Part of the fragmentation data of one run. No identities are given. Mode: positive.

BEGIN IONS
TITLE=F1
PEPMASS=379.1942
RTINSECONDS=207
379.193 100
309.183 12
168.078 10
95.059 5
END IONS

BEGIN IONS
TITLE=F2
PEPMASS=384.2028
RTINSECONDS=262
384.203 100
133.090 12
381.693 10
END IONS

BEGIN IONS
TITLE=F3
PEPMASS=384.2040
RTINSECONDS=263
384.205 100
277.100 24
END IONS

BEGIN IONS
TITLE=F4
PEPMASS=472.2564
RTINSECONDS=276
472.256 100
470.750 8
469.747 6
END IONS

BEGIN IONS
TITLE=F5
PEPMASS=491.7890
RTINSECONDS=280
240.116 100
END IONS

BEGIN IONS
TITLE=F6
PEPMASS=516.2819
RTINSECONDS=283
516.283 100
513.281 6
188.107 5
END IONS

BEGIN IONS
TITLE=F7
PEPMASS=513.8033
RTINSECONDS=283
177.110 100
166.091 76
133.089 72
188.103 53
END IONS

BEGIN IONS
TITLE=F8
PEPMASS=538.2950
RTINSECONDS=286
538.295 100
535.283 5
292.478 4
END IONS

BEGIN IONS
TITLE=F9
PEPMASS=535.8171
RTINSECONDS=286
535.292 100
536.284 49
END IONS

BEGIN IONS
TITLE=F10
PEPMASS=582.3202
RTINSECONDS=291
582.321 100
579.816 6
133.089 5
END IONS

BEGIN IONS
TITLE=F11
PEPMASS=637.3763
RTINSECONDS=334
637.375 100
635.393 3
END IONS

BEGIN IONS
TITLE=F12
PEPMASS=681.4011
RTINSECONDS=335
681.402 100
679.417 3
END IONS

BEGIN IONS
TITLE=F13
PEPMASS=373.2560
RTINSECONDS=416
254.248 100
255.250 17
373.256 12
256.254 5
END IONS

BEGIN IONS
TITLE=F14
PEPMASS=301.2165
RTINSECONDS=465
212.238 100
187.112 28
91.056 23
240.270 5
END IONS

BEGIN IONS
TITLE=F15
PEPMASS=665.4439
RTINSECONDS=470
665.444 100
371.213 5
END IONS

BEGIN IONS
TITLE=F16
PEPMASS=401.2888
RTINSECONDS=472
401.289 100
296.295 18
297.298 6
298.298 1
281.249 1
END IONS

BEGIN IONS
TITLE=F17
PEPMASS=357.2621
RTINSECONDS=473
357.261 100
296.295 43
297.300 9
269.251 2
298.301 2
239.236 1
END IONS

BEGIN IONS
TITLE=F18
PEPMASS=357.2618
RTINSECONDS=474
357.261 100
296.295 56
297.298 11
298.297 2
END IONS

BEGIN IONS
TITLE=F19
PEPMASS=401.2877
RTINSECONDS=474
401.287 100
296.295 42
297.296 10
281.243 2
298.294 2
239.236 1
187.110 1
END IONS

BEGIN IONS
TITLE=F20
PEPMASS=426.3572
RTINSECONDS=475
307.262 100
308.266 17
426.354 11
95.085 8
109.101 7
121.101 5
309.273 4
END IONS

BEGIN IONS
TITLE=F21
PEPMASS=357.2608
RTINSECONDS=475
296.294 100
357.260 51
297.300 13
298.298 4
END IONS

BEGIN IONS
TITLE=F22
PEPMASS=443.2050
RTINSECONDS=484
443.204 100
142.939 25
363.246 9
END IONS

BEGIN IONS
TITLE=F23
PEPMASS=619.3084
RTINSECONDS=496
619.310 100
617.369 11
499.357 8
500.361 5
END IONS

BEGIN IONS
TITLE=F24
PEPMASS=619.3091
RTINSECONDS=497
619.308 100
499.359 8
617.370 6
500.366 3
END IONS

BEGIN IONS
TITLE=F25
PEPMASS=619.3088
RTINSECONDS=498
619.310 100
499.357 11
617.373 4
539.353 3
END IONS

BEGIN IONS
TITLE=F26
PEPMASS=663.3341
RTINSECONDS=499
663.334 100
543.384 8
544.389 4
END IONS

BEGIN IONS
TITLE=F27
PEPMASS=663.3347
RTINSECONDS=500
663.334 100
543.388 5
133.090 2
END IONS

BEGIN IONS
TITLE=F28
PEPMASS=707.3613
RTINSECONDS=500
707.360 100
587.411 4
END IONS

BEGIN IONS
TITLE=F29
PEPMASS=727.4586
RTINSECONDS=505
727.459 100
END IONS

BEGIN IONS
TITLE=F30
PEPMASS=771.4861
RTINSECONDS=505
771.485 100
END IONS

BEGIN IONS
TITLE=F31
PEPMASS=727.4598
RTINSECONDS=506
727.460 100
641.339 1
END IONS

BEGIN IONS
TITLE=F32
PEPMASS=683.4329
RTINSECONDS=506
683.433 100
597.325 1
END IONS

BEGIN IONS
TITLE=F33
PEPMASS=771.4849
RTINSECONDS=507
771.486 100
END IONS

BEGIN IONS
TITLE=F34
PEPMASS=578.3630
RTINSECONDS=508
578.361 100
333.184 5
575.852 5
576.861 5
289.163 4
576.352 4
END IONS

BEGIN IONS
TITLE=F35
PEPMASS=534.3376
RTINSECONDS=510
534.338 100
177.113 5
333.189 5
144.076 5
531.828 4
133.086 3
531.328 3
532.332 2
166.090 2
331.167 2
377.216 2
463.250 2
END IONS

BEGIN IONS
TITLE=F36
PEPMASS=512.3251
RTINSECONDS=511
512.324 100
133.087 4
509.334 4
510.329 3
333.186 2
289.161 2
509.818 2
377.214 2
481.265 2
177.115 2
331.171 2
487.797 2
421.234 2
166.089 2
385.259 1
END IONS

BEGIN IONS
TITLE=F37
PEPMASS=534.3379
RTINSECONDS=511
534.336 100
531.823 7
144.079 4
531.389 4
532.380 4
531.319 3
END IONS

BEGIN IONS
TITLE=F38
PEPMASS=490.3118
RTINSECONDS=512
490.313 100
487.803 5
144.077 5
333.191 4
177.113 4
487.306 4
377.218 3
487.366 3
133.087 3
375.203 2
166.090 2
334.193 2
488.369 2
465.296 2
331.168 1
END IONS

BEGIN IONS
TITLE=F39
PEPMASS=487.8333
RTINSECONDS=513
177.112 100
133.086 65
377.217 60
333.188 51
144.076 47
277.094 38
188.099 29
210.119 28
247.212 28
END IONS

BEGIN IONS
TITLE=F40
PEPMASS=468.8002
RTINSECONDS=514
468.800 100
333.186 10
466.309 9
177.109 9
465.786 8
144.076 7
377.211 6
133.085 5
END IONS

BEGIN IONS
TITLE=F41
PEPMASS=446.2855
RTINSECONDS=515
446.285 100
283.261 8
443.329 7
443.781 5
133.086 5
233.069 4
444.335 4
289.164 4
443.280 4
444.776 4
END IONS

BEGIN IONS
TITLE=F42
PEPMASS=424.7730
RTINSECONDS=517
324.326 100
325.329 12
309.277 6
424.772 4
END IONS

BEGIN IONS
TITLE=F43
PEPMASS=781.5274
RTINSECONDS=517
781.527 100
END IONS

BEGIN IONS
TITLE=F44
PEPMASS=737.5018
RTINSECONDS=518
737.503 100
737.359 1
END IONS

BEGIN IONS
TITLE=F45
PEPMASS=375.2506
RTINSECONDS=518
375.250 100
355.225 4
189.042 4
145.016 3
249.110 3
355.721 3
233.069 2
207.057 2
245.157 2
338.347 2
END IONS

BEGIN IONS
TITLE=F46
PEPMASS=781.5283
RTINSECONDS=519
781.527 100
END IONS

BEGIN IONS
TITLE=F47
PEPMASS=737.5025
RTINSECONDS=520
737.503 100
END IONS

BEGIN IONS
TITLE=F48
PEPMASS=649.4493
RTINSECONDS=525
649.448 100
133.087 2
561.403 2
END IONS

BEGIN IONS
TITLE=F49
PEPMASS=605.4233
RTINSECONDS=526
605.423 100
165.093 1
END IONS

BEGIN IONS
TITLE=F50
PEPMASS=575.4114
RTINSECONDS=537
575.412 100
573.422 7
END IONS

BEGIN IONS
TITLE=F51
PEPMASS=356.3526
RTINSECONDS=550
356.352 100
104.072 17
END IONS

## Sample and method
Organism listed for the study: Homo sapiens
MS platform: maXis
Preparation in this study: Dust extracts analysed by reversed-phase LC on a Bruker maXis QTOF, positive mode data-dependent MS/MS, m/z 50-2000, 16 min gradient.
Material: child mattress dust
Health: no asthma
Study: Mattress Dust
Accession: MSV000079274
